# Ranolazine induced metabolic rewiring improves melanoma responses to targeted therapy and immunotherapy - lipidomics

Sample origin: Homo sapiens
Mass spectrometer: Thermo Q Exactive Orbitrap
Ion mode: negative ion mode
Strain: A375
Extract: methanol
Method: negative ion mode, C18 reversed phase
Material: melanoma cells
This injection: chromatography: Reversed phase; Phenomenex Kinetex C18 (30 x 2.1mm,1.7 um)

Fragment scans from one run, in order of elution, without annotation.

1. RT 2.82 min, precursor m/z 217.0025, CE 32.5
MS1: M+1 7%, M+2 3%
peak_mz;I
59.0124;100.0
60.9050;3.6
61.9869;5.6
73.0281;5.1
77.0999;3.7
92.0987;4.4
174.9916;43.3
200.8795;3.8
213.7987;5.7
217.0025;17.6

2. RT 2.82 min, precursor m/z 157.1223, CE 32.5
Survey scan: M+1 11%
peak_mz;I
57.0329;2.6
59.0123;9.9
71.9107;2.1
73.0278;2.6
92.0978;2.5
92.1030;2.6
97.0647;3.7
98.9377;22.7
113.0594;7.9
113.0959;5.8
113.9250;81.5
114.9331;5.9
139.0750;4.6
157.1225;100.0

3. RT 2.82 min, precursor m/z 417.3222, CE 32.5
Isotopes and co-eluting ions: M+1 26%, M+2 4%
peak_mz;I
59.0124;100.0

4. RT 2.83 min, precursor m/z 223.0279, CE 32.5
peak_mz;I
59.0123;4.4
61.9868;3.5
92.1008;20.0
105.9466;3.4
161.8668;3.2
172.8466;3.3
223.0281;100.0

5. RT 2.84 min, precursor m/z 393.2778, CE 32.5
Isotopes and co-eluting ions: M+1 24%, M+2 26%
peak_mz;I
51.0815;71.8
53.9551;72.8
64.8844;78.7
81.8821;76.5
90.8839;91.2
98.9032;82.4
349.2635;100.0

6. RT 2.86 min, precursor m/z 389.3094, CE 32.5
peak_mz;I
59.0124;100.0

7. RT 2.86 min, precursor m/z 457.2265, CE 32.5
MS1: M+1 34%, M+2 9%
peak_mz;I
59.0123;8.2
99.9245;9.7
100.9322;26.8
115.9195;100.0
116.9276;9.8
135.0560;5.6
161.0070;4.8

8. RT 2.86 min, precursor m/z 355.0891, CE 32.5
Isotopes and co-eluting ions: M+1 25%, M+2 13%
peak_mz;I
104.8466;13.4
257.0756;18.7
261.2653;15.7
275.2050;17.9
298.1987;15.2
311.0261;81.3
339.0590;100.0

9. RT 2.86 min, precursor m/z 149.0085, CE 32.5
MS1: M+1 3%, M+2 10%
peak_mz;I
74.9894;7.0
105.1149;3.8
149.0086;100.0

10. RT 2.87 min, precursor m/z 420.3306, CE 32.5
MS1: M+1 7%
peak_mz;I
59.0124;100.0
60.0158;28.5
61.0166;27.0
61.9868;35.1
108.1421;12.6
409.0854;14.5

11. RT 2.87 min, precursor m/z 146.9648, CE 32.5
peak_mz;I
61.9869;100.0

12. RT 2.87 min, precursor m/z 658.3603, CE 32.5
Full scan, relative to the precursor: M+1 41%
peak_mz;I
59.0124;8.5
61.9869;100.0
73.0646;3.1
92.0985;11.0
92.1037;5.7
121.1036;2.9
265.9695;3.5
312.3510;3.8
410.0321;3.4
474.0027;3.8
509.4236;3.6
516.1472;4.0

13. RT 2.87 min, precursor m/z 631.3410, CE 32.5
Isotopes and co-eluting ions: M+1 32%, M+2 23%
peak_mz;I
64.9301;96.7
92.1000;77.6
245.7274;77.9
361.3748;84.4
592.5616;100.0

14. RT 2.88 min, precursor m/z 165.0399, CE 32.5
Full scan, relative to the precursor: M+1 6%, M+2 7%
peak_mz;I
74.9893;6.9
91.0208;3.2
92.1018;2.8
121.0282;2.5
149.0085;100.0
165.0399;19.1

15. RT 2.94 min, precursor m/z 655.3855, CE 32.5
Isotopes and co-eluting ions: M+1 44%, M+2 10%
peak_mz;I
59.0124;100.0
63.0886;2.5
63.9445;2.4
92.1029;4.0
97.8848;2.6
166.7992;2.6
171.2014;2.6
276.0435;2.8
310.1020;3.0

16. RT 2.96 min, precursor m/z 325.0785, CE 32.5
peak_mz;I
54.9937;5.6
62.9652;5.4
73.0454;5.8
76.0417;6.8
92.1013;20.3
92.9353;7.3
110.9661;6.7
125.1690;6.8
177.0401;38.3
201.8288;6.9
293.0147;10.1
309.0483;18.7
325.0786;100.0

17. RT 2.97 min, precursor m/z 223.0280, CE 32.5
peak_mz;I
74.9893;4.4
92.0971;2.2
92.1030;2.9
149.0086;3.1
206.9956;1.9
219.9302;1.2
223.0280;100.0

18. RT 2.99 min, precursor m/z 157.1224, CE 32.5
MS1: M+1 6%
peak_mz;I
59.0123;8.5
60.0738;2.0
65.0978;2.4
92.0995;11.2
97.0643;4.8
98.9378;10.9
113.0597;5.6
113.0959;11.0
113.9249;43.5
114.9329;5.6
139.0750;4.8
157.1224;100.0

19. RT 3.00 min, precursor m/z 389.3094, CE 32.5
peak_mz;I
59.0124;100.0
92.1007;5.8

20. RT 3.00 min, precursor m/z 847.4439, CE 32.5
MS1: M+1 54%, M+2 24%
peak_mz;I
76.0407;48.5
78.9576;59.7
196.8944;50.1
255.2322;56.6
269.7766;51.3
281.2480;100.0
295.3558;55.3
773.6373;56.6
847.4533;68.0

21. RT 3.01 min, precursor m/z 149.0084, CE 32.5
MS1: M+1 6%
peak_mz;I
74.9891;10.6
92.1020;23.5
149.0084;100.0

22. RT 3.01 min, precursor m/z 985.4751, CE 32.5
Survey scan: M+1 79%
peak_mz;I
78.9576;100.0
92.0979;87.4
220.1191;66.7
372.7399;62.0
514.8521;64.2
728.9825;66.3
791.4807;65.4
967.4551;67.6

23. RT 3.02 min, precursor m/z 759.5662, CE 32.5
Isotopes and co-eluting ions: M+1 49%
peak_mz;I
59.0124;6.1
78.9576;100.0
122.9842;6.3
168.0422;78.0
329.2134;6.2
495.1412;5.7
519.1903;5.3
626.6179;5.7
685.5318;64.6

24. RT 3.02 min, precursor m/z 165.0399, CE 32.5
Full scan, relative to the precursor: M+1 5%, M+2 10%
peak_mz;I
74.9893;7.4
91.0206;2.2
92.0999;4.5
149.0085;100.0
165.0402;18.5

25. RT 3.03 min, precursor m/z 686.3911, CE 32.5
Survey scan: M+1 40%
peak_mz;I
59.0123;7.0
61.9869;100.0
70.9964;8.0
92.1015;23.0
98.1315;7.1
110.1326;7.1
162.0883;8.9
169.8387;10.8
176.9026;7.9
483.5036;8.1
627.8978;9.6

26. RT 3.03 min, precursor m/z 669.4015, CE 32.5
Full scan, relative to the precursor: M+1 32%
peak_mz;I
64.8775;49.4
85.1273;53.8
85.5737;50.3
92.0996;100.0
96.4057;49.3
118.7862;54.5
122.8089;56.9
125.3101;53.3
191.0258;52.4
313.3688;70.2

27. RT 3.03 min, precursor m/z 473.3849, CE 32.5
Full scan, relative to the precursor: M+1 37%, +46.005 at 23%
peak_mz;I
59.0124;57.5
64.0161;10.9
69.0099;10.5
125.8772;12.4
219.0874;31.1
387.2784;26.1
457.3553;44.2
461.0914;12.0
473.3857;100.0

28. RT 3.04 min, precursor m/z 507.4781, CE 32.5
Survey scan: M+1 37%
peak_mz;I
92.1020;28.7
150.9940;6.8
181.1228;7.7
358.9435;7.2
482.4062;8.3
507.4782;100.0

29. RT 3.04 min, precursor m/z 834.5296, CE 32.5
peak_mz;I
62.0777;4.0
78.9576;29.5
96.9680;6.2
134.9847;4.9
152.9948;55.1
204.1902;3.8
281.2498;5.9
283.2374;6.6
283.2652;100.0
306.1486;4.7
327.2319;8.0
410.2280;4.8
419.2570;27.9
437.2670;12.7

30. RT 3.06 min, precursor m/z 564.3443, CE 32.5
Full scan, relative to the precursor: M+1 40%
peak_mz;I
92.1010;18.0
358.7590;6.1
499.3287;6.3
564.3445;100.0
